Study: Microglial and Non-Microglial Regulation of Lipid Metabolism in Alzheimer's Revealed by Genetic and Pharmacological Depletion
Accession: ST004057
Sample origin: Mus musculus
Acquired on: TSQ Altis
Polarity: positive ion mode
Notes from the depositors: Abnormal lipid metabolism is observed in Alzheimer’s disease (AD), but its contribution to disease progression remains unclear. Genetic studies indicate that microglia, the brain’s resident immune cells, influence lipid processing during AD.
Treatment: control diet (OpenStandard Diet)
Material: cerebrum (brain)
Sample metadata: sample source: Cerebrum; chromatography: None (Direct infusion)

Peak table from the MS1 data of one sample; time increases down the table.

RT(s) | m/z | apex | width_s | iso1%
321 | 687.8 | 1.2e5 | 29 | -
321 | 661.3 | 1.1e5 | 14 | -
321 | 878.3 | 1.1e5 | 16 | -
321 | 702.4 | 9.1e4 | 13 | -
321 | 612.1 | 9.0e4 | 7 | -
321 | 959.6 | 9.0e4 | 264 | -
321 | 917.0 | 8.5e4 | 13 | -
321 | 617.0 | 1.2e5 | 6 | -
321 | 622.1 | 1.0e5 | 268 | -
321 | 910.2 | 1.0e5 | 33 | -
321 | 922.6 | 9.7e4 | 5 | -
321 | 911.6 | 8.9e4 | 30 | -
321 | 626.0 | 7.5e4 | 7 | -
321 | 632.2 | 7.1e4 | 7 | -
322 | 613.8 | 1.1e5 | 23 | -
322 | 708.1 | 1.1e5 | 13 | -
322 | 891.5 | 1.0e5 | 15 | -
322 | 984.7 | 1.0e5 | 17 | -
322 | 605.7 | 1.0e5 | 22 | -
322 | 622.6 | 9.9e4 | 10 | -
322 | 991.7 | 9.6e4 | 19 | -
322 | 975.6 | 8.3e4 | 27 | -
322 | 602.3 | 8.2e4 | 18 | -
323 | 914.5 | 1.2e5 | 11 | -
323 | 677.4 | 1.1e5 | 11 | -
323 | 743.9 | 1.1e5 | 5 | -
323 | 957.2 | 1.1e5 | 5 | -
323 | 904.3 | 1.0e5 | 23 | -
323 | 845.9 | 9.4e4 | 6 | -
323 | 964.6 | 8.5e4 | 6 | -
324 | 633.3 | 1.2e5 | 10 | -
324 | 641.7 | 1.1e5 | 266 | -
324 | 610.7 | 1.1e5 | 14 | -
324 | 929.6 | 1.1e5 | 272 | -
324 | 918.1 | 1.0e5 | 14 | -
324 | 952.9 | 1.0e5 | 22 | -
324 | 612.5 | 9.6e4 | 13 | -
324 | 690.8 | 8.8e4 | 14 | -
324 | 965.5 | 8.7e4 | 18 | -
324 | 652.3 | 8.1e4 | 22 | -
324 | 989.7 | 7.2e4 | 10 | -
325 | 825.7 | 1.2e5 | 6 | -
325 | 859.7 | 1.1e5 | 10 | -
325 | 713.0 | 1.0e5 | 9 | -
325 | 659.2 | 9.8e4 | 7 | -
325 | 943.6 | 8.7e4 | 27 | -
325 | 922.9 | 7.2e4 | 5 | -
325 | 920.6 | 1.2e5 | 12 | 77
325 | 903.5 | 1.1e5 | 16 | -
325 | 905.5 | 9.7e4 | 11 | -
325 | 998.2 | 7.6e4 | 11 | -
326 | 660.0 | 1.1e5 | 16 | -
326 | 952.1 | 6.4e4 | 6 | -
326 | 990.9 | 6.1e4 | 10 | -
327 | 623.6 | 1.1e5 | 272 | -
327 | 604.1 | 1.0e5 | 271 | -
327 | 853.6 | 1.0e5 | 19 | -
327 | 745.2 | 9.7e4 | 9 | -
327 | 658.8 | 9.6e4 | 6 | -
327 | 957.8 | 9.2e4 | 10 | -
327 | 666.6 | 8.7e4 | 21 | -
327 | 898.2 | 8.5e4 | 5 | -
327 | 949.7 | 7.7e4 | 19 | -
327 | 950.2 | 6.9e4 | 5 | -
328 | 945.1 | 1.0e5 | 11 | -
328 | 891.1 | 1.0e5 | 6 | -
328 | 988.1 | 9.6e4 | 14 | -
328 | 971.9 | 9.3e4 | 15 | -
328 | 958.1 | 9.2e4 | 9 | 65
328 | 706.3 | 8.9e4 | 30 | -
328 | 909.4 | 8.7e4 | 12 | -
328 | 953.5 | 8.2e4 | 8 | -
328 | 966.1 | 8.1e4 | 6 | -
329 | 621.4 | 1.1e5 | 19 | -
329 | 601.7 | 9.2e4 | 11 | -
329 | 916.6 | 8.9e4 | 20 | -
329 | 627.8 | 7.7e4 | 4 | -
329 | 926.1 | 9.2e4 | 10 | -
329 | 970.1 | 8.7e4 | 3 | -
329 | 855.0 | 8.5e4 | 4 | -
329 | 883.0 | 8.4e4 | 7 | -
330 | 712.1 | 1.0e5 | 16 | -
330 | 614.8 | 1.0e5 | 20 | -
330 | 927.5 | 9.2e4 | 8 | -
330 | 617.1 | 8.5e4 | 10 | -
330 | 906.0 | 8.3e4 | 4 | -
331 | 986.5 | 1.0e5 | 275 | -
331 | 923.4 | 9.6e4 | 4 | -
331 | 670.9 | 9.4e4 | 6 | -
331 | 985.7 | 8.8e4 | 22 | -
331 | 620.8 | 8.6e4 | 6 | -
331 | 960.1 | 8.1e4 | 9 | 84
331 | 922.6 | 7.2e4 | 15 | -
332 | 703.3 | 1.2e5 | 23 | -
332 | 642.3 | 1.1e5 | 10 | -
332 | 851.6 | 1.1e5 | 22 | -
332 | 831.9 | 1.0e5 | 10 | -
332 | 894.6 | 9.0e4 | 22 | -
332 | 643.5 | 8.8e4 | 18 | -
332 | 659.7 | 8.4e4 | 12 | -
332 | 667.6 | 8.2e4 | 4 | -
332 | 952.5 | 6.7e4 | 14 | -
332 | 983.2 | 6.6e4 | 6 | -
333 | 926.6 | 1.1e5 | 5 | -
333 | 998.5 | 8.5e4 | 12 | -
333 | 967.3 | 6.9e4 | 6 | 77
333 | 633.0 | 6.5e4 | 5 | -
333 | 974.1 | 6.2e4 | 6 | -
333 | 877.1 | 6.0e4 | 5 | -
333 | 677.1 | 1.1e5 | 10 | -
333 | 911.9 | 9.7e4 | 10 | -
333 | 945.6 | 8.8e4 | 33 | -
333 | 901.0 | 8.4e4 | 13 | -
333 | 980.8 | 8.3e4 | 14 | -
333 | 642.8 | 7.7e4 | 10 | -
333 | 976.1 | 7.4e4 | 17 | -
334 | 871.8 | 1.1e5 | 26 | -
334 | 659.2 | 1.0e5 | 7 | -
334 | 629.2 | 9.4e4 | 10 | -
334 | 895.5 | 8.2e4 | 9 | -
334 | 612.0 | 7.9e4 | 10 | -
334 | 625.9 | 7.8e4 | 9 | -
334 | 630.1 | 7.1e4 | 6 | -
335 | 729.3 | 1.2e5 | 13 | -
335 | 852.2 | 1.1e5 | 13 | -
335 | 868.2 | 9.5e4 | 18 | -
335 | 600.7 | 9.5e4 | 8 | -
335 | 668.5 | 9.3e4 | 20 | -
335 | 623.0 | 9.1e4 | 12 | -
335 | 604.5 | 8.7e4 | 16 | -
335 | 920.8 | 8.3e4 | 4 | -
335 | 935.7 | 8.2e4 | 10 | -
335 | 705.9 | 7.3e4 | 8 | -
335 | 867.3 | 6.2e4 | 5 | -
335 | 977.4 | 5.9e4 | 11 | -
336 | 878.4 | 1.1e5 | 8 | -
336 | 628.2 | 1.0e5 | 26 | -
336 | 961.7 | 9.9e4 | 5 | -
336 | 627.6 | 9.8e4 | 3 | -
336 | 712.9 | 9.7e4 | 21 | -
336 | 689.5 | 9.5e4 | 17 | -
336 | 714.1 | 8.8e4 | 25 | -
336 | 888.9 | 7.7e4 | 10 | -
336 | 952.0 | 7.3e4 | 4 | -
336 | 964.3 | 6.4e4 | 11 | -
337 | 905.2 | 9.4e4 | 20 | 77
337 | 651.9 | 9.3e4 | 10 | -
337 | 657.5 | 9.0e4 | 6 | -
337 | 649.6 | 7.7e4 | 5 | -
337 | 640.4 | 7.0e4 | 9 | -
337 | 995.4 | 6.2e4 | 19 | -
337 | 656.4 | 1.1e5 | 17 | -
337 | 623.9 | 8.5e4 | 7 | -
337 | 884.5 | 8.0e4 | 17 | -
337 | 943.1 | 7.9e4 | 8 | -
337 | 662.0 | 7.7e4 | 13 | -
337 | 861.4 | 7.7e4 | 10 | -
337 | 613.9 | 6.9e4 | 16 | -
337 | 959.1 | 6.1e4 | 9 | -
338 | 707.2 | 1.1e5 | 19 | -
338 | 984.8 | 9.0e4 | 16 | -
338 | 895.1 | 7.5e4 | 7 | -
338 | 938.9 | 7.3e4 | 15 | -
338 | 917.6 | 7.3e4 | 10 | -
338 | 982.8 | 7.3e4 | 23 | -
338 | 980.3 | 6.8e4 | 5 | 96
338 | 974.9 | 6.5e4 | 11 | -
338 | 978.7 | 5.9e4 | 6 | -
339 | 675.8 | 1.0e5 | 7 | -
339 | 843.9 | 9.8e4 | 18 | -
339 | 647.7 | 9.5e4 | 11 | -
339 | 667.4 | 9.1e4 | 6 | -
339 | 601.1 | 7.6e4 | 9 | -
339 | 891.8 | 7.5e4 | 8 | 84
339 | 989.0 | 6.5e4 | 23 | -
340 | 873.2 | 1.1e5 | 11 | -
340 | 644.4 | 8.7e4 | 9 | -
340 | 927.2 | 7.9e4 | 5 | -
340 | 930.6 | 7.7e4 | 29 | -
340 | 999.4 | 6.8e4 | 15 | -
341 | 873.7 | 9.1e4 | 10 | -
341 | 615.4 | 8.8e4 | 10 | -
341 | 869.1 | 8.4e4 | 8 | -
341 | 858.4 | 8.4e4 | 10 | -
341 | 875.2 | 7.6e4 | 7 | -
341 | 932.2 | 6.9e4 | 30 | -
341 | 918.1 | 6.8e4 | 5 | -
341 | 922.0 | 6.3e4 | 6 | -
341 | 664.1 | 5.8e4 | 10 | -
341 | 951.1 | 5.8e4 | 44 | -
341 | 721.6 | 1.0e5 | 9 | -
341 | 717.1 | 9.9e4 | 18 | -
341 | 745.8 | 9.9e4 | 9 | -
341 | 914.0 | 9.3e4 | 15 | -
341 | 690.1 | 8.7e4 | 13 | -
341 | 913.0 | 8.2e4 | 10 | -
341 | 878.7 | 7.9e4 | 8 | -
341 | 965.1 | 7.9e4 | 13 | -
341 | 919.1 | 7.6e4 | 18 | -
341 | 961.4 | 7.5e4 | 6 | -
